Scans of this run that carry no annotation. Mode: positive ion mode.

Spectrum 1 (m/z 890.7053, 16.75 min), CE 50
**Very strong [>50%]** 654.3573	767.4427
**Strong [15-50%]** 467.1879	497.2132	524.2484	553.3071	554.2998	637.3337	655.3657	656.3664	714.3533	728.3929	729.4160	749.4380	763.9129	768.4464	772.4291	772.9280	813.4169	814.4221	839.4209	866.4900

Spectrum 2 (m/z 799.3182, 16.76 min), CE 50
**Very strong [>50%]** 414.0599	553.3136	654.3577	683.3723	767.4348
**Strong [15-50%]** 759.0159

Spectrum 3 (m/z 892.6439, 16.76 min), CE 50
**Very strong [>50%]** 466.2733	553.3079	637.3301	654.3571	767.4458	768.4396	795.4183	808.4429	820.4822
**Strong [15-50%]** 554.2915	737.4030

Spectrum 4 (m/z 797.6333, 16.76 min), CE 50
**Very strong [>50%]** 467.1889	553.3094	637.3351	654.3598	767.4478
**Strong [15-50%]** 400.1621	466.2758	484.2942	655.3616	693.3827	733.4109	738.3898	751.4229	772.9136	775.4203	795.0708

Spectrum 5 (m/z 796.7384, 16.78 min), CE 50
**Very strong [>50%]** 654.3584	767.4449
**Strong [15-50%]** 400.1618	467.1856	476.2604	497.2169	524.2488	553.3105	637.3258	655.3665	693.3884	729.4066	749.4476	768.4503	772.9295	791.4144

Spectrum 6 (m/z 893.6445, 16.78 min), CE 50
**Very strong [>50%]** 553.3146	554.2945	654.3597	708.3768	767.4464	772.9187
**Strong [15-50%]** 527.7991	528.2997	605.8245	829.4567	866.5235	879.8411

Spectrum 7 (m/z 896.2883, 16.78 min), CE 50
**Very strong [>50%]** 406.2206	406.2859	414.6437	461.3543	462.0942	507.4457	533.2728	535.7413	576.1346	578.8015	585.1267	586.3230	607.0432	657.0573	693.3870	764.1462	766.9658	772.6663	776.5681	875.4634

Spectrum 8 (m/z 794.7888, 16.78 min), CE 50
**Very strong [>50%]** 84.0809	110.0716	312.9574	318.0337	449.8885	517.3859

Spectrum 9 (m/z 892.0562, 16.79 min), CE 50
**Very strong [>50%]** 553.3126	654.3600	767.4417	768.4338	866.4990	892.0656
**Strong [15-50%]** 425.2193	499.2518	554.2861	575.2972	592.3160	637.3248	655.3671	658.3590	732.4023	763.4083	769.4308	772.9231	773.4237	813.4246	820.4728	836.4639

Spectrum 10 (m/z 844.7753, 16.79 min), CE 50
**Very strong [>50%]** 654.3574	767.4502

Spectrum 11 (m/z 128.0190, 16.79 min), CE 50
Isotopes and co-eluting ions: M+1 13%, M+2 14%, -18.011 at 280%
**Very strong [>50%]** 82.0652
**Strong [15-50%]** 46.9785	63.8946

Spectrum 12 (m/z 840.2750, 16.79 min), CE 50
**Very strong [>50%]** 408.9885	419.8473	427.9957	457.3674	478.1490	479.9314	481.7183	484.4220	497.0966	529.6664	585.5234	612.0312	615.1909	622.2940	622.9080	637.6927	651.0003	742.4001	767.4421	778.6258	822.7902

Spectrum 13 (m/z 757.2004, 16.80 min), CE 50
**Very strong [>50%]** 654.3625
**Strong [15-50%]** 494.7836	655.3746	689.3998

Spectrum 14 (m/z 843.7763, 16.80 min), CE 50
**Very strong [>50%]** 428.2389	466.2723	553.3063	654.3553	767.4409	772.4213
**Strong [15-50%]** 511.2493

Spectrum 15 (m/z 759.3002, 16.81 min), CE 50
**Very strong [>50%]** 450.6889	702.4102

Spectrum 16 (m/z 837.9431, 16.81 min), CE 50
**Very strong [>50%]** 110.0710
**Strong [15-50%]** 120.0809	129.1023	516.1891

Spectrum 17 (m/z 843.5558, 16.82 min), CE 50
**Very strong [>50%]** 654.3635	767.4446	768.4482	772.4212	820.4803	831.4465
**Strong [15-50%]** 467.1849

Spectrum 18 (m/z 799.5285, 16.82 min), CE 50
**Very strong [>50%]** 767.4497
**Strong [15-50%]** 654.3600	736.3778	762.0920	768.4647

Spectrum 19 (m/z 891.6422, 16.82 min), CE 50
**Very strong [>50%]** 553.3073	654.3639	749.4402	767.4453
**Strong [15-50%]** 425.2079	524.2576	595.3228	655.3500	768.4340	865.4394	867.4973

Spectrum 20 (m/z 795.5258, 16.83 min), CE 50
**Very strong [>50%]** 110.0717
**Strong [15-50%]** 108.0672	116.0083	129.1031	195.1143

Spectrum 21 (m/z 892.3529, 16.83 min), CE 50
**Very strong [>50%]** 553.3079	654.3636	767.4407	768.4481	791.4100
**Strong [15-50%]** 445.2058	454.2488	467.1886	477.2546	524.2525	644.3491	669.3406	708.3695	712.3431	726.3939	750.4230	772.4185	828.4603	866.5030

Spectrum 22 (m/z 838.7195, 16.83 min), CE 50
**Very strong [>50%]** 110.0711	129.1025
**Strong [15-50%]** 120.0806	136.0756

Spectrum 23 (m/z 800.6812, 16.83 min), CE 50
**Very strong [>50%]** 793.0402

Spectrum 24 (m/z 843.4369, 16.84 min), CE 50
**Very strong [>50%]** 654.3648	767.4451
**Strong [15-50%]** 637.3302	785.4370	820.4838

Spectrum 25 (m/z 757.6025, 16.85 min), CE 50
**Very strong [>50%]** 553.3107	654.3603	749.4520
**Strong [15-50%]** 405.7451	410.2035	441.2008	466.2754	467.1908	524.2424	655.3716	693.3927

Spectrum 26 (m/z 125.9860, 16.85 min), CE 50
**Very strong [>50%]** 108.0448
**Strong [15-50%]** 46.9245	55.9001	84.9598	104.1207	115.0265

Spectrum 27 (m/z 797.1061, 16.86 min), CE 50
**Very strong [>50%]** 654.3553	767.4410
**Strong [15-50%]** 412.2279	466.2827	467.1867	472.2734	476.2638	494.2690	497.2145	524.2434	536.2941	538.2183	553.3090	554.2894	577.3275	637.3426	655.3666	656.3589	667.3604	693.3964	749.4460	791.4478

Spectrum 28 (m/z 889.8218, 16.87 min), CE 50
**Very strong [>50%]** 497.2190	546.2650	654.3584	767.4370	772.4211	813.4394

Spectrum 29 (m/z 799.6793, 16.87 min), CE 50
**Very strong [>50%]** 553.3141	654.3662	655.3661	767.4512	794.8421

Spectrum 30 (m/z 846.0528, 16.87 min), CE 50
**Very strong [>50%]** 400.2329	427.5637	442.1923	479.7178	486.6104	523.5135	552.0759	570.4269	638.9053	658.4111	672.4127	704.7343	763.3724	767.4257	775.4377	787.7292	806.4061	840.8135

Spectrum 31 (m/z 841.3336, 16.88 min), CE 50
**Very strong [>50%]** 654.3561	767.4418
**Strong [15-50%]** 400.1620	466.2776	467.1892	484.2873	524.2469	538.2258	553.3096	554.2977	593.3296	637.3276	655.3613	656.3663	693.3798	736.3995	749.4448	768.4415	772.4216	772.9286	773.4310	820.4819

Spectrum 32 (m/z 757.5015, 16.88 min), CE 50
**Very strong [>50%]** 553.3090	654.3590
**Strong [15-50%]** 467.1910	524.2436	636.8417	694.3671	702.3781	708.3428	726.3925

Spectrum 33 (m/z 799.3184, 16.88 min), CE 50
**Very strong [>50%]** 654.3595	767.4417
**Strong [15-50%]** 412.2259	553.3111	760.0620	799.3203

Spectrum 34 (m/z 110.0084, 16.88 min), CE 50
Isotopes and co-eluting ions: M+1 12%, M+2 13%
**Very strong [>50%]** 57.6413

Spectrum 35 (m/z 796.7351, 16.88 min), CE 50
**Very strong [>50%]** 553.3096	654.3565	749.4470	767.4385
**Strong [15-50%]** 412.2144	417.2127	467.1893	484.2879	497.2136	538.2271	546.2575	637.3187	638.3353	655.3682	693.3818	728.4066	729.4051	750.4144	768.4446	772.4292	775.4374	793.4283

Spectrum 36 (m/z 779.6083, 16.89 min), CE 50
**Very strong [>50%]** 2292.0308	5013.2021	5842.6816

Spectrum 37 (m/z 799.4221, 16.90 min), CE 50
**Very strong [>50%]** 414.2209	476.2639	654.3674	767.4381

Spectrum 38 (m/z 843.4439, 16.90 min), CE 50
**Very strong [>50%]** 553.3124	654.3590	668.3276	772.4371	813.4323
**Strong [15-50%]** 449.0317

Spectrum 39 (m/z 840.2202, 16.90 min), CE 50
**Very strong [>50%]** 415.0947	462.8286	566.4683	784.5756

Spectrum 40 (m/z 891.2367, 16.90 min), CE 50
**Very strong [>50%]** 654.3544	655.3613	767.4406
**Strong [15-50%]** 400.1613	417.2123	441.1923	466.2785	467.1910	497.2129	524.2493	538.2202	546.2620	553.3080	637.3320	656.3693	749.4468	750.4338	768.4475	772.4225	775.4349	820.4713	866.5059

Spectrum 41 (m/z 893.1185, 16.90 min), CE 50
**Very strong [>50%]** 553.3079	654.3576	749.4406	767.4450
**Strong [15-50%]** 411.5231	612.3952	700.8891	788.4515	822.4429	866.5048	868.9786	889.9526

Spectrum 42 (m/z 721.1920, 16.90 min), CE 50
**Very strong [>50%]** 446.2206	690.3904

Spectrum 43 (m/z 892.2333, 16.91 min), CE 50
**Very strong [>50%]** 553.3087	654.3593	767.4456	768.4406	820.4841	866.5098
**Strong [15-50%]** 400.1586	441.2134	528.2467	582.2704	655.3641	734.4077	763.9060	887.6390

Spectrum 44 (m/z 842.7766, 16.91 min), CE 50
**Very strong [>50%]** 654.3577	749.4348	767.4392	768.4358	821.4738
**Strong [15-50%]** 536.2719	553.3113	566.2905	693.3868	696.3862

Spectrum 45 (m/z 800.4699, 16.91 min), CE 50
**Very strong [>50%]** 553.3240	553.9341	654.3625	675.5550	790.4105	796.1506

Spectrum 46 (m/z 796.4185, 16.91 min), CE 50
**Very strong [>50%]** 654.3625	749.4395	750.4292	767.4593	794.0085
**Strong [15-50%]** 451.2245	612.3821

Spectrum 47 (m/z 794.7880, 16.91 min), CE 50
**Very strong [>50%]** 84.0809	110.0714	129.1015	221.8622	596.4732

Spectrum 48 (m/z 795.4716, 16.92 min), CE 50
**Very strong [>50%]** 84.0807	106.9409	110.0709	129.1015	296.7856	347.1954	699.9000
**Strong [15-50%]** 548.5260

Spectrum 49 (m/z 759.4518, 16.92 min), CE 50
**Very strong [>50%]** 654.3646

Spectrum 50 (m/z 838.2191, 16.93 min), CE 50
**Very strong [>50%]** 110.0714
**Strong [15-50%]** 120.0806	136.0761	490.0948	503.4885	545.3308	553.8718	748.0626

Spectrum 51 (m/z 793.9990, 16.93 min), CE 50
**Very strong [>50%]** 421.4216	461.0904	506.7608	542.9279	560.4363	563.5222	570.6495	575.9144	596.7384	624.7083

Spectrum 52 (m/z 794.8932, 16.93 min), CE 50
**Very strong [>50%]** 84.0806	110.0712	185.0948	239.0836	365.2398	392.3540	557.6237

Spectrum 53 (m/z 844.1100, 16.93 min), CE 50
**Very strong [>50%]** 553.3040	654.3627	767.4412
**Strong [15-50%]** 404.6588	427.9771	467.1847	467.5735	554.3102	637.3061	684.0542

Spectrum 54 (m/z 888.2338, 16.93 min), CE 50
**Very strong [>50%]** 110.0710
**Strong [15-50%]** 120.0812	129.1027	311.8141
**Medium [4-15%]** 464.2893

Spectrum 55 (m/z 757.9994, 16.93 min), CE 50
**Very strong [>50%]** 538.2209	623.3182	749.8600

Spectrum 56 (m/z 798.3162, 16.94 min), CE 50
**Very strong [>50%]** 553.3087	654.3608	656.3839	767.4294

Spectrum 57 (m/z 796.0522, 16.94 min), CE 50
**Very strong [>50%]** 438.6597	487.1496

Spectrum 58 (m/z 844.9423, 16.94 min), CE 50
**Very strong [>50%]** 404.3547	462.2486	822.0822

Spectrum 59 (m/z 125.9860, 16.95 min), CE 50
**Very strong [>50%]** 84.9600	108.0443
**Strong [15-50%]** 45.9021	61.0163

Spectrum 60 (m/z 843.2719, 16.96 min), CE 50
**Very strong [>50%]** 654.3619	767.4496
**Strong [15-50%]** 536.2886	553.3065	655.3660

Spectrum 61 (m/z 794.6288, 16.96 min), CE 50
**Very strong [>50%]** 84.0807	110.0712
**Strong [15-50%]** 88.9157	120.0816	235.7876	264.2365

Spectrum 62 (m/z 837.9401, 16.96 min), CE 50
**Very strong [>50%]** 110.0714	120.0806
**Strong [15-50%]** 129.1020	273.2943	325.7198	663.5201

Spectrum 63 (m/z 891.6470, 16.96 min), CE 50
**Very strong [>50%]** 654.3582	655.3653	749.4325	767.4463	768.4338	820.4807	890.0105
**Strong [15-50%]** 405.2202	427.5954	441.1999	476.2630	553.3016	557.2787	577.3256	637.3378	656.3713	760.4283	772.4258	781.4099	806.4238	807.4261	866.5090

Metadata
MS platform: Thermo Orbitrap Exploris 240
Run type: pooled QC
Run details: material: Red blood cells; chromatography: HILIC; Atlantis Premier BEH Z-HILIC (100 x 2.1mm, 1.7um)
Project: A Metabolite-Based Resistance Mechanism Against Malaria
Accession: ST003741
